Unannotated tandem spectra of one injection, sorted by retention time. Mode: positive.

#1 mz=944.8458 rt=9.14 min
{"ions": [[466.113, 100], [468.122, 91], [469.114, 32], [481.137, 26], [482.102, 28], [483.115, 22], [484.144, 41], [497.177, 28], [498.132, 93], [499.124, 44], [500.137, 40], [836.444, 33], [837.390, 80], [890.492, 24], [906.540, 20], [907.462, 44], [908.500, 96], [923.535, 33], [924.518, 70], [925.508, 83], [926.458, 87], [927.407, 23]]}

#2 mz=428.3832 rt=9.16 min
{"ions": [[214.018, 14], [215.171, 5], [233.076, 5], [243.009, 11], [338.135, 4], [339.046, 4], [356.076, 47], [357.057, 9], [366.102, 16], [381.112, 4], [382.080, 15], [384.084, 33], [390.153, 4], [391.110, 5], [392.106, 17], [393.121, 4], [396.144, 6], [400.069, 6], [408.105, 48], [409.113, 45], [410.068, 100], [411.075, 18]]}

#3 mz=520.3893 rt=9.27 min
{"ions": [[183.992, 25], [443.014, 3], [471.970, 4], [474.053, 3], [499.909, 3], [501.187, 4], [502.196, 100], [503.186, 33]]}

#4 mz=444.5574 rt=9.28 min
{"ions": [[159.067, 5], [168.028, 14], [194.044, 19], [196.016, 6], [213.972, 7], [257.075, 5], [285.048, 5], [316.146, 9], [325.068, 10], [372.039, 14], [382.088, 6], [398.069, 10], [402.079, 6], [406.118, 5], [407.071, 8], [408.043, 31], [408.993, 8], [424.099, 26], [425.134, 23], [425.749, 5], [426.068, 100], [427.033, 28]]}

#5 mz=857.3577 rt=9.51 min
{"ions": [[422.039, 21], [423.082, 4], [428.119, 12], [438.105, 35], [439.101, 17], [440.070, 100], [441.014, 14], [450.029, 2], [452.112, 17], [453.106, 3], [836.426, 2], [837.444, 8], [838.352, 2], [839.379, 5]]}

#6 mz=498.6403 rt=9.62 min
{"ions": [[236.046, 11], [480.219, 100], [481.204, 28], [482.229, 2]]}

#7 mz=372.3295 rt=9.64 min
{"ions": [[116.094, 82], [117.067, 7], [265.205, 4], [282.167, 36], [283.141, 9], [300.129, 100], [301.153, 17], [336.232, 6], [352.054, 3], [354.192, 33], [355.165, 5]]}

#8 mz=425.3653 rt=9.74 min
{"ions": [[211.055, 11], [223.059, 13], [243.078, 11], [253.025, 12], [265.037, 11], [281.110, 15], [283.058, 47], [298.993, 12], [300.018, 15], [301.078, 23], [319.082, 17], [323.048, 13], [337.102, 23], [377.123, 28], [379.154, 63], [380.131, 18], [389.117, 12], [395.111, 14], [397.094, 14], [405.082, 16], [407.062, 100], [408.100, 28]]}

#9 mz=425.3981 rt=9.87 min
{"ions": [[213.965, 9], [231.055, 13], [238.999, 8], [243.065, 7], [257.054, 5], [267.029, 4], [269.039, 5], [271.023, 4], [281.056, 5], [283.020, 4], [299.047, 6], [336.056, 9], [337.038, 6], [354.030, 12], [377.063, 7], [379.175, 10], [389.123, 4], [390.084, 12], [405.073, 10], [406.031, 9], [407.111, 44], [408.050, 100]]}

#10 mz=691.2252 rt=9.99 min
{"ions": [[299.047, 2], [325.086, 6], [336.973, 6], [356.039, 5], [357.045, 100], [396.004, 3], [412.980, 2], [476.993, 2], [590.200, 2], [641.234, 2], [645.213, 5], [646.156, 3], [648.269, 2], [653.326, 5], [656.316, 3], [671.281, 16], [671.383, 3], [672.311, 14], [673.350, 7], [674.366, 4]]}

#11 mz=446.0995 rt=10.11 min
{"ions": [[212.037, 3], [214.019, 6], [273.013, 4], [330.073, 3], [332.144, 5], [344.170, 8], [354.030, 5], [355.984, 4], [372.052, 5], [382.096, 4], [384.077, 4], [392.158, 3], [396.121, 5], [400.047, 8], [408.092, 14], [409.112, 5], [410.088, 29], [414.000, 4], [426.091, 60], [427.058, 20], [428.054, 100], [429.123, 14]]}

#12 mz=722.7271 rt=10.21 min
{"ions": [[218.968, 2], [221.014, 6], [235.006, 2], [247.117, 3], [264.942, 3], [279.026, 2], [291.118, 16], [298.992, 3], [309.010, 2], [334.732, 3], [335.067, 5], [343.018, 2], [352.993, 4], [485.182, 3], [579.161, 4], [617.333, 4], [661.374, 6], [705.393, 100], [706.295, 26]]}

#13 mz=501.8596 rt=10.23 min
{"ions": [[205.994, 21], [236.042, 10], [482.271, 100], [483.217, 31], [484.248, 8], [485.187, 4]]}

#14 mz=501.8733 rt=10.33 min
{"ions": [[205.985, 8], [236.020, 3], [291.057, 2], [359.023, 14], [482.279, 42], [483.282, 12], [484.326, 6], [485.152, 100], [486.138, 8]]}

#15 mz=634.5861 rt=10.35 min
{"ions": [[235.073, 5], [247.088, 4], [264.939, 3], [291.052, 12], [297.015, 2], [299.030, 2], [322.933, 4], [335.087, 10], [357.897, 2], [485.235, 2], [491.122, 11], [501.185, 2], [529.211, 4], [573.218, 6], [574.268, 2], [614.242, 3], [614.438, 2], [614.676, 2], [615.327, 3], [616.145, 2], [617.309, 100], [618.268, 22]]}

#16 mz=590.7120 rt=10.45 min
{"ions": [[220.997, 2], [234.976, 2], [255.087, 3], [291.132, 12], [292.094, 5], [317.124, 2], [335.108, 5], [378.142, 2], [447.022, 6], [447.861, 3], [529.203, 4], [570.234, 2], [571.318, 4], [572.264, 5], [572.758, 3], [573.249, 100], [574.256, 18]]}

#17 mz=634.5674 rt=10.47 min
{"ions": [[177.078, 3], [220.983, 3], [235.019, 3], [247.176, 5], [291.098, 11], [299.001, 6], [307.033, 2], [334.724, 6], [335.046, 9], [358.976, 3], [485.233, 3], [491.133, 4], [529.300, 5], [533.080, 3], [573.284, 3], [587.150, 3], [614.383, 4], [615.290, 7], [616.224, 3], [616.723, 3], [617.300, 100], [618.271, 26]]}

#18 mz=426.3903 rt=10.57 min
{"ions": [[299.057, 2], [324.191, 5], [325.022, 100], [326.019, 21], [337.056, 3], [342.997, 3], [396.100, 11], [397.129, 2], [407.103, 9], [408.103, 7], [409.154, 5]]}

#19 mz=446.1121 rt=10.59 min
{"ions": [[213.991, 18], [215.070, 11], [233.066, 13], [241.136, 3], [314.114, 3], [338.162, 8], [350.117, 4], [356.052, 74], [357.067, 12], [374.061, 7], [375.057, 3], [382.090, 3], [392.116, 9], [393.142, 3], [400.160, 16], [410.108, 81], [411.127, 7], [414.170, 2], [426.095, 21], [427.073, 14], [428.080, 100], [429.046, 13]]}

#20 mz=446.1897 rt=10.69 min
{"ions": [[161.043, 44], [162.064, 7], [186.056, 16], [189.053, 14], [214.011, 14], [215.068, 6], [233.043, 9], [243.052, 7], [261.037, 69], [261.996, 8], [338.078, 23], [356.050, 87], [357.050, 10], [374.036, 100], [400.132, 14], [401.164, 7], [408.064, 6], [410.061, 46], [426.129, 49], [427.112, 25], [428.089, 86], [429.073, 13]]}

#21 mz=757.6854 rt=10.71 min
{"ions": [[383.935, 13], [426.984, 9], [455.026, 62], [456.030, 20], [473.014, 24], [473.964, 10], [529.084, 5], [612.211, 18], [665.318, 6], [666.409, 24], [667.300, 7], [668.332, 5], [683.198, 8], [684.347, 24], [686.397, 15], [687.381, 8], [721.445, 11], [722.477, 5], [737.342, 20], [738.443, 12], [739.362, 100], [740.342, 60]]}

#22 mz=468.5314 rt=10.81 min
{"ions": [[151.031, 10], [206.978, 90], [207.968, 100], [208.994, 12], [235.945, 16], [283.055, 11], [297.008, 54], [297.990, 12], [311.141, 17], [352.064, 16], [368.175, 40], [396.053, 42], [397.038, 17], [398.056, 77], [399.089, 17], [422.051, 9], [424.003, 9], [448.020, 25], [449.001, 31], [450.064, 61], [451.147, 64], [452.067, 14]]}

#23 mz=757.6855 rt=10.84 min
{"ions": [[357.040, 16], [454.984, 13], [455.996, 12], [458.018, 21], [628.550, 10], [666.349, 14], [669.245, 12], [682.323, 12], [683.335, 18], [684.369, 36], [685.388, 10], [686.384, 13], [710.384, 19], [711.351, 14], [721.360, 14], [736.448, 45], [737.403, 82], [738.405, 100], [738.588, 13], [739.403, 99], [740.426, 23], [755.431, 21]]}

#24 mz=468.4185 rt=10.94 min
{"ions": [[135.015, 4], [150.953, 8], [189.944, 4], [207.003, 100], [207.963, 56], [230.006, 4], [283.060, 4], [297.005, 45], [300.945, 6], [338.059, 5], [340.847, 5], [352.049, 5], [396.040, 31], [397.077, 8], [398.054, 55], [399.024, 13], [424.039, 8], [432.058, 4], [436.092, 6], [448.061, 5], [450.081, 49], [451.073, 22]]}

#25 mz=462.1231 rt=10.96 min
{"ions": [[146.074, 7], [243.047, 4], [299.003, 5], [317.038, 8], [358.050, 11], [359.069, 4], [394.092, 8], [398.056, 5], [402.091, 6], [408.111, 5], [412.125, 100], [413.124, 30], [416.058, 7], [426.054, 15], [427.103, 5], [428.088, 12], [430.085, 76], [431.100, 12], [442.118, 11], [443.161, 7], [444.068, 67], [445.075, 16]]}

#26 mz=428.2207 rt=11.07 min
{"ions": [[161.096, 8], [168.046, 46], [194.044, 26], [196.014, 9], [215.104, 13], [243.046, 50], [243.977, 6], [261.016, 28], [325.008, 100], [326.029, 24], [338.061, 7], [356.064, 11], [366.127, 7], [372.020, 6], [382.105, 25], [384.066, 8], [392.095, 26], [393.085, 8], [407.985, 8], [409.065, 13], [410.061, 94], [411.071, 16]]}

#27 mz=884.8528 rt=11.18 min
{"ions": [[469.013, 7], [470.045, 6], [651.234, 4], [669.205, 10], [670.264, 4], [699.350, 10], [730.378, 6], [781.389, 4], [795.398, 9], [796.420, 4], [811.444, 7], [812.493, 6], [813.406, 100], [814.398, 42], [823.476, 5], [824.436, 4], [839.485, 4], [841.405, 34], [842.444, 19], [848.411, 4], [866.466, 28], [867.417, 21]]}

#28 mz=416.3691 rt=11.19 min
{"ions": [[344.125, 4], [380.073, 14], [381.112, 5], [398.081, 100], [399.085, 34]]}

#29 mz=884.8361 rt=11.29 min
{"ions": [[469.089, 12], [470.095, 8], [471.089, 6], [651.220, 9], [669.219, 9], [699.375, 8], [703.439, 5], [730.401, 5], [741.302, 6], [795.364, 5], [796.454, 5], [811.474, 9], [812.536, 6], [813.419, 100], [814.383, 43], [841.466, 30], [842.425, 19], [848.413, 7], [864.471, 4], [865.526, 5], [866.481, 29], [867.446, 15]]}

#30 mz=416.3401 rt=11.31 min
{"ions": [[302.083, 3], [344.139, 3], [370.178, 2], [374.118, 3], [380.104, 9], [382.995, 26], [384.027, 5], [396.073, 2], [397.133, 2], [398.101, 100], [399.107, 21]]}

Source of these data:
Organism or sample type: Fungi
Acquired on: amaZon X
Preparation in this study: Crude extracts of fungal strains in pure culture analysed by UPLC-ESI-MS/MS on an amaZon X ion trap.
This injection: setting: root endosphere isolate; method: UPLC-ESI-MS/MS, amaZon X; material: crude extract of pure fungal culture
Study: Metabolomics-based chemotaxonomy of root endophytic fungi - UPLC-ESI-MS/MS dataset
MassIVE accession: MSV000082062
